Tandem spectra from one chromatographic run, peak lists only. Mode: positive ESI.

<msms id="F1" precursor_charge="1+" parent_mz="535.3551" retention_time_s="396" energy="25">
<mz>79.930 97.482 115.499 128.980 273.325</mz>
<rel_int>577 999 641 562 536</rel_int>
</msms>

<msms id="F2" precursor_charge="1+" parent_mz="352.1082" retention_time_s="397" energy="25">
<mz>79.000 102.128 144.006 213.109 222.052 343.966</mz>
<rel_int>64 999 57 62 65 74</rel_int>
</msms>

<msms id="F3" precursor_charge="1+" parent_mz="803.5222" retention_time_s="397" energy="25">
<mz>86.871 105.914 184.073 185.077 258.008 339.289 385.273</mz>
<rel_int>103 92 629 138 112 999 216</rel_int>
</msms>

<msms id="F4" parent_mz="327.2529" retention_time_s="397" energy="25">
<mz>85.040 89.060 95.086 109.101 127.112 133.087 151.148 233.994 327.252</mz>
<rel_int>201 503 294 415 562 207 307 196 999</rel_int>
</msms>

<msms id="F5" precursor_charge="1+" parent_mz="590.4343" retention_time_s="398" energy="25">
<mz>96.225 97.482 107.612 134.726 147.200 206.442 472.943 580.636 580.720</mz>
<rel_int>399 557 387 448 415 409 459 917 999</rel_int>
</msms>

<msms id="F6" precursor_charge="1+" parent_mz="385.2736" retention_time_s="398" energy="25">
<mz>79.055 81.071 91.055 93.070 95.086 95.970 105.070 107.086 109.102 117.070 119.086 121.101 162.158 249.958 385.272</mz>
<rel_int>362 512 533 496 297 158 282 393 226 167 326 149 162 159 999</rel_int>
</msms>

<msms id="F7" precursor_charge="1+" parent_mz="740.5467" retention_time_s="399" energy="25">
<mz>88.113 136.076 184.073 252.077 373.351 387.404 729.598 731.218</mz>
<rel_int>999 48 89 50 56 55 67 61</rel_int>
</msms>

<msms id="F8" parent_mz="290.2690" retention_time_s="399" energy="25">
<mz>242.247 252.790 290.267</mz>
<rel_int>145 73 999</rel_int>
</msms>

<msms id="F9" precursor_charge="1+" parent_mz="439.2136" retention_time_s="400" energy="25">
<mz>88.113 102.128 425.754</mz>
<rel_int>422 999 81</rel_int>
</msms>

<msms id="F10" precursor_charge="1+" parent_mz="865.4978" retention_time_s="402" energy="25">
<mz>170.195 463.220 481.230 485.806 509.204 730.916 865.498</mz>
<rel_int>32 589 46 33 663 37 999</rel_int>
</msms>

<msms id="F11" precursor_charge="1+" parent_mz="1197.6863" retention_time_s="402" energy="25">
<mz>88.982 93.898 132.988 133.076 157.944 283.353 318.055 336.066 604.684 884.605 902.170 1179.661 1197.683</mz>
<rel_int>20 26 59 26 24 24 23 999 25 395 31 129 412</rel_int>
</msms>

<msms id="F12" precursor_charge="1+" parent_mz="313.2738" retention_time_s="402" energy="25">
<mz>83.086 85.102 95.086 109.101 216.887 271.228 313.273</mz>
<rel_int>185 148 289 297 151 143 999</rel_int>
</msms>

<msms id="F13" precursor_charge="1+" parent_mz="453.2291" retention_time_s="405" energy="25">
<mz>75.961 102.128 322.662</mz>
<rel_int>22 999 23</rel_int>
</msms>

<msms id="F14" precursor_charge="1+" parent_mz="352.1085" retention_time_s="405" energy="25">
<mz>78.506 79.487 97.481 99.831 100.292 102.128 210.824 230.390</mz>
<rel_int>32 32 170 32 30 999 33 34</rel_int>
</msms>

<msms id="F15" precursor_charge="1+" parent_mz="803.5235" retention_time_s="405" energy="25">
<mz>107.086 155.011 184.073 234.763 293.226 311.237 339.290 385.273 785.499 795.340</mz>
<rel_int>87 75 449 79 104 142 999 357 87 95</rel_int>
</msms>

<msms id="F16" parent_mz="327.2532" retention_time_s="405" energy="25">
<mz>89.060 127.112 133.087 257.098 271.227 327.253</mz>
<rel_int>557 851 534 363 457 999</rel_int>
</msms>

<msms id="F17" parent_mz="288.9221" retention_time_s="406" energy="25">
<mz>90.977 97.483 217.465 220.934</mz>
<rel_int>999 134 27 437</rel_int>
</msms>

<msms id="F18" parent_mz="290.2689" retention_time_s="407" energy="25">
<mz>122.081 221.938 242.248 274.918 290.268</mz>
<rel_int>61 71 113 56 999</rel_int>
</msms>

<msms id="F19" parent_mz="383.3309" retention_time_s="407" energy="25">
<mz>97.484 143.764 148.353 175.143 383.330</mz>
<rel_int>71 60 54 59 999</rel_int>
</msms>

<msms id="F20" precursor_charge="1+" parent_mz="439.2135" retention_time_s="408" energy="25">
<mz>88.113 102.128 118.927 299.707</mz>
<rel_int>454 999 59 59</rel_int>
</msms>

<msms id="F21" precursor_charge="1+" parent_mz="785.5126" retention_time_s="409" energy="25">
<mz>103.114 155.010 184.073 211.036 331.199 335.680 449.151 478.663 511.017 580.606 785.507</mz>
<rel_int>203 693 376 437 214 228 242 259 205 790 999</rel_int>
</msms>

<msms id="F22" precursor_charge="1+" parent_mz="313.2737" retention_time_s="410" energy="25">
<mz>85.102 207.797 230.279 313.272</mz>
<rel_int>239 159 237 999</rel_int>
</msms>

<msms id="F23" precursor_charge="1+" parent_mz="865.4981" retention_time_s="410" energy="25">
<mz>100.008 130.116 243.235 463.220 481.227 509.205 633.164 865.498</mz>
<rel_int>71 69 72 826 78 999 80 877</rel_int>
</msms>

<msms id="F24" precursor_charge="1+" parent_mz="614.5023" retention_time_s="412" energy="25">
<mz>89.060 133.086 312.326 351.719 614.499</mz>
<rel_int>144 110 487 34 999</rel_int>
</msms>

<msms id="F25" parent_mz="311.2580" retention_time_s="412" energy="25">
<mz>81.070 123.117 311.258</mz>
<rel_int>559 239 999</rel_int>
</msms>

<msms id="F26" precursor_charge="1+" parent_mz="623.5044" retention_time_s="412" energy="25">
<mz>81.071 91.055 93.070 95.086 109.102 409.771 623.511</mz>
<rel_int>358 270 245 318 258 242 999</rel_int>
</msms>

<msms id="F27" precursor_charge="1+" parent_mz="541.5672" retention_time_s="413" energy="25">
<mz>256.264 284.295 312.288 312.326 541.567</mz>
<rel_int>999 874 26 962 465</rel_int>
</msms>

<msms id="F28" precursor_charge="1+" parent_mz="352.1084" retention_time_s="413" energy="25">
<mz>102.128 123.979 299.200</mz>
<rel_int>999 33 30</rel_int>
</msms>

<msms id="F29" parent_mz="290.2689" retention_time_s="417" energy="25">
<mz>90.977 212.866 227.158 242.247 290.268</mz>
<rel_int>70 64 60 84 999</rel_int>
</msms>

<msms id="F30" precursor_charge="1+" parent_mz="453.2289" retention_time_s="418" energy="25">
<mz>102.128 154.814 187.037 336.206 363.008</mz>
<rel_int>999 25 28 24 26</rel_int>
</msms>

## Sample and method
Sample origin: Homo sapiens
Mass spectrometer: Thermo Q Exactive Orbitrap
Method: positive ion mode
Material: renal cancer cells
Extract: methanol-chloroform lipid extraction
Strain: RCC4
Medium: DMEM with 10% fetal bovine serum
Genotype: STBD1 knockdown (shSTBD1)
Project: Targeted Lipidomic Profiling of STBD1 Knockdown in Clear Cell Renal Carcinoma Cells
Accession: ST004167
